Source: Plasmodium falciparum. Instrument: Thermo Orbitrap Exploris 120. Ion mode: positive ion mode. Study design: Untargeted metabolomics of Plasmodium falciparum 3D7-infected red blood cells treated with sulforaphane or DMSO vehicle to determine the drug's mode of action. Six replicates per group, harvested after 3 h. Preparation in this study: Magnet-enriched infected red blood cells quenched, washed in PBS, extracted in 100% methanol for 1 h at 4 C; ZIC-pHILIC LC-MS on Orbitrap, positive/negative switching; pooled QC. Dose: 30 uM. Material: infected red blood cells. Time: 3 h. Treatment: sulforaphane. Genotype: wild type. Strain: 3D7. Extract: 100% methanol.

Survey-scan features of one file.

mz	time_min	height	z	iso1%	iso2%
623.296	18.22	1.0e6	-	-	-
744.554	18.22	9.7e5	1	68	-
113.337	18.22	7.8e5	-	-	-
473.380	18.22	7.1e5	-	-	-
699.548	18.22	6.6e5	-	-	-
243.170	18.22	6.4e5	-	-	-
386.265	18.22	5.1e5	-	-	-
453.271	18.22	4.4e5	-	-	-
335.102	18.22	4.3e5	-	-	-
724.678	18.22	4.1e5	-	-	-
649.810	18.23	1.5e6	-	-	-
542.428	18.23	1.3e6	-	-	-
676.330	18.23	1.3e6	-	-	-
627.597	18.23	1.2e6	-	-	-
762.599	18.23	1.1e6	-	-	-
640.586	18.23	1.0e6	-	-	-
768.554	18.23	6.9e5	-	-	-
679.582	18.23	6.9e5	-	-	-
631.956	18.23	6.6e5	-	-	-
629.441	18.23	5.3e5	-	-	-
401.248	18.23	4.8e5	-	-	-
326.280	18.23	3.8e5	-	-	-
453.426	18.23	3.4e5	-	-	-
227.188	18.23	3.4e5	-	-	-
454.367	18.25	2.0e6	-	-	-
453.394	18.25	1.4e6	-	-	-
75.501	18.25	1.2e6	-	-	-
453.298	18.25	1.1e6	-	-	-
654.014	18.25	1.1e6	-	-	-
695.327	18.25	8.1e5	-	-	-
640.496	18.25	7.8e5	-	-	-
229.179	18.25	7.7e5	-	-	-
671.090	18.25	7.4e5	-	-	-
485.389	18.25	5.9e5	-	-	-
451.328	18.25	5.5e5	-	-	-
689.535	18.25	5.4e5	-	-	-
660.974	18.25	4.9e5	-	-	-
442.348	18.25	3.7e5	-	-	-
227.185	18.26	8.5e5	-	-	-
453.261	18.26	4.9e5	-	-	-
769.600	18.26	4.3e5	-	-	-
661.307	18.28	1.3e6	-	-	-
717.467	18.28	1.1e6	-	-	-
649.911	18.28	8.4e5	-	-	-
453.280	18.28	6.5e5	-	-	-
496.379	18.28	5.7e5	-	-	-
644.681	18.28	5.1e5	-	-	-
247.180	18.28	3.6e5	-	-	-
77.944	18.28	2.9e5	-	-	-
334.260	18.28	2.6e5	-	-	-
218.154	18.29	1.3e6	-	-	-
652.321	18.29	1.3e6	-	-	-
680.430	18.29	9.9e5	-	-	-
453.411	18.29	7.3e5	-	-	-
667.522	18.29	7.3e5	-	-	-
325.849	18.29	5.9e5	-	-	-
453.462	18.29	4.2e5	-	-	-
238.099	18.29	3.9e5	-	-	-
291.253	18.29	2.9e5	-	-	-
272.197	18.29	2.6e5	-	-	-
710.554	18.31	1.7e6	1	51	-
227.169	18.31	1.0e6	-	-	-
768.595	18.31	7.4e5	-	-	-
679.451	18.31	6.0e5	-	-	-
316.259	18.31	3.4e5	-	-	-
453.436	18.31	3.0e5	-	-	-
81.045	18.32	1.9e6	-	-	-
113.071	18.32	6.3e5	-	-	-
780.589	18.32	3.3e5	-	-	-
716.523	18.32	3.2e5	-	-	-
349.265	18.32	2.7e5	-	-	-
340.273	18.34	7.5e5	-	-	-
417.775	18.34	4.7e5	-	-	-
412.305	18.34	3.8e5	-	-	-
658.416	18.35	6.6e5	-	-	-
213.178	18.35	4.5e5	-	-	-
775.605	18.35	4.1e5	-	-	-
348.257	18.35	3.5e5	-	-	-
778.617	18.35	3.1e5	-	-	-
415.777	18.37	1.4e6	-	-	-
411.780	18.37	1.1e6	-	-	-
504.710	18.37	6.4e5	-	-	-
453.298	18.37	5.1e5	-	-	-
502.711	18.37	4.9e5	-	-	-
500.713	18.37	3.2e5	-	-	-
283.819	18.37	2.7e5	-	-	-
641.005	18.37	2.6e5	-	-	-
194.118	18.37	2.5e5	-	-	-
314.220	18.37	2.3e5	-	-	-
285.818	18.37	2.3e5	-	-	-
413.778	18.38	2.2e6	-	-	-
340.278	18.38	3.4e5	-	-	-
194.886	18.40	6.3e5	-	-	-
132.102	18.40	4.9e5	-	-	-
151.096	18.40	2.6e5	-	-	-
245.140	18.40	2.3e5	-	-	-
758.570	18.41	1.0e6	1	49	-
374.237	18.41	4.2e5	-	-	-
278.211	18.41	4.0e5	-	-	-
340.246	18.41	3.8e5	-	-	-
90.634	18.41	3.6e5	-	-	-
103.955	18.41	2.8e5	-	-	-
782.569	18.43	3.0e5	1	55	-
808.585	18.43	3.0e5	-	-	-
788.672	18.45	1.4e6	1	36	-
811.669	18.45	7.6e5	-	-	-
192.888	18.45	6.8e5	-	-	-
84.510	18.45	5.1e5	-	-	-
785.589	18.45	3.3e5	-	-	-
234.912	18.45	3.3e5	-	-	-
188.082	18.45	2.4e5	-	-	-
81.045	18.46	2.3e6	-	-	-
171.113	18.46	8.8e5	-	-	-
785.653	18.46	3.5e5	-	-	-
231.124	18.46	3.4e5	-	-	-
498.341	18.46	3.4e5	-	-	-
836.616	18.46	2.7e5	1	59	-
83.060	18.48	3.0e5	-	-	-
786.601	18.49	2.3e6	1	52	-
774.601	18.49	8.6e5	-	-	-
810.601	18.49	6.0e5	1	51	-
812.616	18.49	3.4e5	1	65	-
340.273	18.49	3.2e5	-	-	-
731.606	18.49	2.8e5	1	55	-
784.585	18.51	5.3e5	-	-	-
764.607	18.51	3.4e5	-	-	-
748.583	18.51	3.0e5	-	-	-
759.638	18.51	2.6e5	-	-	-
74.060	18.52	2.5e5	-	-	-
194.084	18.54	3.7e5	-	-	-
971.674	18.54	2.2e5	-	-	-
222.112	18.55	7.3e5	-	-	-
736.577	18.55	3.4e5	-	-	-
763.605	18.57	1.1e6	-	-	-
227.170	18.57	5.7e5	-	-	-
617.180	18.57	3.5e5	-	-	-
225.196	18.58	2.2e6	1	16	-
812.672	18.58	4.1e5	-	-	-
87.625	18.58	3.7e5	-	-	-
90.410	18.58	3.3e5	-	-	-
72.044	18.58	2.6e5	-	-	-
340.273	18.63	2.6e5	-	-	-
612.557	18.64	2.8e5	1	43	-
162.149	18.67	2.2e6	-	-	-
112.087	18.67	1.8e6	-	-	-
95.060	18.67	1.4e6	-	-	-
636.556	18.67	2.7e5	-	-	-
640.588	18.71	2.3e5	1	41	-
841.716	18.72	7.7e5	-	-	-
802.688	18.72	4.3e5	-	-	-
106.086	18.74	4.5e5	-	-	-
88.076	18.75	1.2e6	-	-	-
89.071	18.75	7.6e5	-	-	-
90.746	18.77	2.3e5	-	-	-
340.272	18.78	2.5e5	-	-	-
118.086	18.80	7.1e5	-	-	-
791.635	18.80	4.4e5	-	-	-
638.573	18.80	4.0e5	1	50	-
818.709	18.80	3.7e5	-	-	-
648.629	18.80	2.8e5	-	-	-
90.634	18.81	4.9e5	-	-	-
842.719	18.81	4.7e5	-	-	-
839.700	18.81	2.5e5	-	-	-
801.685	18.84	7.6e5	-	-	-
829.716	18.84	4.1e5	-	-	-
146.980	18.86	2.3e6	-	-	-
146.980	18.95	2.1e6	-	-	-
340.246	18.95	3.0e5	2	40	-
100.112	18.97	7.8e5	-	-	-
88.076	18.98	1.2e6	-	-	-
151.032	19.04	1.1e6	1	8	-
146.980	19.17	2.0e6	-	-	-
74.096	19.21	7.7e5	-	-	-
104.107	19.30	4.2e5	-	-	-
227.168	19.33	3.7e5	-	-	-
340.249	19.39	2.7e5	-	-	-
227.169	19.46	3.9e5	-	-	-
90.091	19.49	1.7e6	-	-	-
279.093	19.50	4.3e5	-	-	-
340.271	19.50	2.6e5	-	-	-
679.550	19.55	4.9e5	-	-	-
90.634	19.56	3.5e5	-	-	-
168.069	19.61	2.3e5	-	-	-
227.168	19.62	3.3e5	-	-	-
227.168	19.67	4.2e5	-	-	-
74.096	19.71	8.5e5	-	-	-
679.550	19.71	5.8e5	1	45	-
340.273	19.71	4.6e5	2	39	-
90.634	19.74	3.3e5	-	-	-
679.542	19.76	2.9e5	-	-	-
100.112	19.78	7.2e5	-	-	-
340.273	19.81	3.6e5	2	47	-
227.168	19.85	4.1e5	-	-	-
340.246	19.90	4.3e5	-	-	-
227.169	19.93	4.2e5	-	-	-
75.613	19.94	1.4e6	-	-	-
679.550	19.94	4.9e5	-	-	-
90.634	19.94	2.9e5	-	-	-
453.311	19.96	2.3e5	-	-	-
162.149	19.99	1.3e6	-	-	-
